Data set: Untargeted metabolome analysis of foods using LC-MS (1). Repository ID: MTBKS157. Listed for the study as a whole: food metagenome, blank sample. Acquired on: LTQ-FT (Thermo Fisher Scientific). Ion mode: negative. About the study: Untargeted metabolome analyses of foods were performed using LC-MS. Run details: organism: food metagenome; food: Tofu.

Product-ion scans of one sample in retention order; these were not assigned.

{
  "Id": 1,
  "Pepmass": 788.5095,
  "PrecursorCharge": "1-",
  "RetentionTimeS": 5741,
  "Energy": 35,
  "mass": [279.322, 456.313, 457.320, 458.341, 508.506, 526.364, 701.649],
  "int": [100, 10, 14, 7, 9, 20, 6]
}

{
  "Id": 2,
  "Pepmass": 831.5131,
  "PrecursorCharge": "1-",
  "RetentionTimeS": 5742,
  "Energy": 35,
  "mass": [255.283, 343.180, 344.316, 369.271, 411.292, 505.395, 575.289, 771.857, 795.576, 813.517],
  "int": [100, 86, 14, 21, 17, 17, 19, 13, 18, 48]
}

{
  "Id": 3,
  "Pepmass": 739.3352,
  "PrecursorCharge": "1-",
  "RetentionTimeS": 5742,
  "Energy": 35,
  "mass": [269.052, 280.135, 311.713, 555.309, 591.145, 595.219, 631.109, 693.439, 721.580, 735.917],
  "int": [5, 7, 10, 10, 7, 9, 6, 100, 7, 10]
}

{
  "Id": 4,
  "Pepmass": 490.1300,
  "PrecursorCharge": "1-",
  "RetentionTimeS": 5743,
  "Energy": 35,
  "mass": [454.216, 471.409],
  "int": [100, 4]
}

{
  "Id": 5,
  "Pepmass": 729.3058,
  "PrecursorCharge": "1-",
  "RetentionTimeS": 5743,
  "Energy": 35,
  "mass": [269.045, 682.191, 693.475],
  "int": [100, 13, 23]
}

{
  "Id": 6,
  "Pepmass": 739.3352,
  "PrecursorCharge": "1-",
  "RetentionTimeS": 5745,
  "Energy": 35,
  "mass": [279.335, 630.969, 693.412],
  "int": [5, 5, 100]
}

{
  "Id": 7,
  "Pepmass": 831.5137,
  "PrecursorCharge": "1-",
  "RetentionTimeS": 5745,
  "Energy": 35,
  "mass": [255.305, 343.411, 367.425, 505.533, 575.375, 593.364, 771.453, 787.201, 795.136, 813.492],
  "int": [70, 87, 25, 69, 66, 45, 19, 16, 17, 100]
}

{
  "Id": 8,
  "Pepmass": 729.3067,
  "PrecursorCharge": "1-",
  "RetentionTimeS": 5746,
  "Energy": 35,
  "mass": [269.096, 295.276, 693.401],
  "int": [100, 8, 27]
}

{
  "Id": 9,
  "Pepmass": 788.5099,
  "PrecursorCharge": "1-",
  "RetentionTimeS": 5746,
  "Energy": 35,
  "mass": [279.216, 280.336, 329.294, 330.243, 508.258, 526.327, 701.515],
  "int": [100, 20, 27, 7, 4, 22, 7]
}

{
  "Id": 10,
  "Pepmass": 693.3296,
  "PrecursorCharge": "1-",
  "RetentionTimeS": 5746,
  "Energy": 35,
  "mass": [268.101, 269.163, 311.158, 573.405, 675.030],
  "int": [10, 100, 4, 6, 6]
}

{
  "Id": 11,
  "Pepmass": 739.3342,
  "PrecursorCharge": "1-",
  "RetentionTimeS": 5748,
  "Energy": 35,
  "mass": [269.095, 630.904, 693.523],
  "int": [10, 8, 100]
}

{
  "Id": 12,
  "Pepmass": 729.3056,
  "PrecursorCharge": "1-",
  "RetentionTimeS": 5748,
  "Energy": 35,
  "mass": [269.121, 693.394],
  "int": [100, 22]
}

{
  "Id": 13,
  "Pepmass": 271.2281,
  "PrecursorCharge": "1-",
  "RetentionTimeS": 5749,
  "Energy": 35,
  "mass": [181.094, 183.052, 225.215, 227.123, 228.918, 235.258, 241.267, 253.207, 254.059, 255.161],
  "int": [7, 7, 63, 70, 8, 12, 6, 100, 8, 36]
}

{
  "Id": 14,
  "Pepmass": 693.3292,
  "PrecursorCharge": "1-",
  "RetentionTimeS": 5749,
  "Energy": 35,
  "mass": [269.087],
  "int": [100]
}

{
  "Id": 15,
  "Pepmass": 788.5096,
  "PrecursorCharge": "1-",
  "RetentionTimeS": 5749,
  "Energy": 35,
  "mass": [279.261, 280.187, 329.396, 330.349, 458.193, 508.470, 526.414],
  "int": [100, 12, 33, 4, 8, 10, 13]
}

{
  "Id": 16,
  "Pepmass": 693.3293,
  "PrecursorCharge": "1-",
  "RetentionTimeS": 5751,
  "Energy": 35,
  "mass": [269.060, 311.109, 573.567, 649.098, 675.158],
  "int": [100, 6, 4, 4, 7]
}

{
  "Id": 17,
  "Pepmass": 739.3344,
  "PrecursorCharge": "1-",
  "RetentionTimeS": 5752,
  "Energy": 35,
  "mass": [555.106, 680.786, 693.318, 694.423, 723.451],
  "int": [6, 6, 6, 100, 6]
}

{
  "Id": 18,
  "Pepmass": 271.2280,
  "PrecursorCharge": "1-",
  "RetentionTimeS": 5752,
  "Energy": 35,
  "mass": [128.983, 197.065, 211.165, 225.129, 227.179, 229.076, 235.108, 243.062, 253.139, 255.151],
  "int": [5, 10, 14, 70, 30, 5, 13, 8, 100, 12]
}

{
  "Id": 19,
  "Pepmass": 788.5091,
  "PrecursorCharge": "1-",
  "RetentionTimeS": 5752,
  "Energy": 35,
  "mass": [279.274, 280.265, 329.354, 330.247, 457.826, 459.447, 508.399, 526.322, 701.577],
  "int": [100, 20, 35, 8, 8, 5, 7, 20, 6]
}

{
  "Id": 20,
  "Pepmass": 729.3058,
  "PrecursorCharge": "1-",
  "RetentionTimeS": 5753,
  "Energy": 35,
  "mass": [269.040, 270.026, 693.382, 694.357],
  "int": [100, 17, 20, 11]
}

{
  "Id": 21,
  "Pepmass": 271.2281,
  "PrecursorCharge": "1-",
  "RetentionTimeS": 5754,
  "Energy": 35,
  "mass": [112.913, 176.924, 210.950, 214.144, 225.131, 227.225, 235.191, 243.066, 253.151, 255.137],
  "int": [7, 10, 34, 7, 92, 58, 13, 10, 100, 22]
}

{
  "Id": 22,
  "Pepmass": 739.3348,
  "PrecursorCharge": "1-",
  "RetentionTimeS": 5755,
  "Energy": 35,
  "mass": [279.037, 280.193, 458.453, 694.397, 703.673],
  "int": [7, 6, 7, 100, 5]
}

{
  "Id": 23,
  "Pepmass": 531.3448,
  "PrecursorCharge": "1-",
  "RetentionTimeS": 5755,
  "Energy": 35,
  "mass": [242.889, 257.081, 275.161, 366.261, 496.253, 513.410],
  "int": [4, 13, 6, 14, 15, 100]
}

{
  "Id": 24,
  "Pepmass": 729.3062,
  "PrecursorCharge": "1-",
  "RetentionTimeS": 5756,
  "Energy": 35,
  "mass": [269.130, 270.163, 693.399, 694.471],
  "int": [100, 25, 20, 8]
}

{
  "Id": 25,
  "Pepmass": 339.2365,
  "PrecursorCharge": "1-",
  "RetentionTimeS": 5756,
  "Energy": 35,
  "mass": [170.011, 183.033, 196.994, 245.121, 271.283, 295.275, 311.267, 321.237, 323.278],
  "int": [6, 25, 6, 5, 7, 4, 8, 100, 14]
}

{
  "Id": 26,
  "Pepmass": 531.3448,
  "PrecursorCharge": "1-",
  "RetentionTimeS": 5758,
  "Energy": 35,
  "mass": [164.110, 257.189, 275.179, 366.439, 495.698, 496.433, 513.375, 514.334],
  "int": [5, 13, 4, 10, 5, 9, 100, 4]
}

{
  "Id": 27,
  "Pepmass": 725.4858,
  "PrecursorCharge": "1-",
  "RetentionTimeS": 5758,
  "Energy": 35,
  "mass": [293.267, 329.320, 367.150, 522.721, 605.613, 653.605, 678.532, 679.238, 707.241, 708.416],
  "int": [45, 11, 22, 7, 14, 8, 24, 100, 7, 17]
}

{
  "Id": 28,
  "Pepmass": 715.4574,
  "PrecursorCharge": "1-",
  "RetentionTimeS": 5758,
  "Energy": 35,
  "mass": [449.249, 452.325, 492.937, 557.534, 625.237, 683.820, 697.603, 698.741, 699.767, 700.523],
  "int": [100, 50, 44, 42, 56, 63, 81, 59, 44, 91]
}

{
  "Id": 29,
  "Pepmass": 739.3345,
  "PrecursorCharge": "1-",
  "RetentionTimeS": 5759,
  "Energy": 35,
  "mass": [255.307, 279.090, 280.213, 609.512, 658.208, 664.702, 679.187, 694.347, 697.603, 722.605],
  "int": [6, 18, 7, 7, 5, 5, 5, 100, 6, 10]
}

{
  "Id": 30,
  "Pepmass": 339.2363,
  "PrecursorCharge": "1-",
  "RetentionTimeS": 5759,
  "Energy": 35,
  "mass": [182.971, 271.335, 295.353, 321.353, 323.304],
  "int": [26, 13, 6, 100, 15]
}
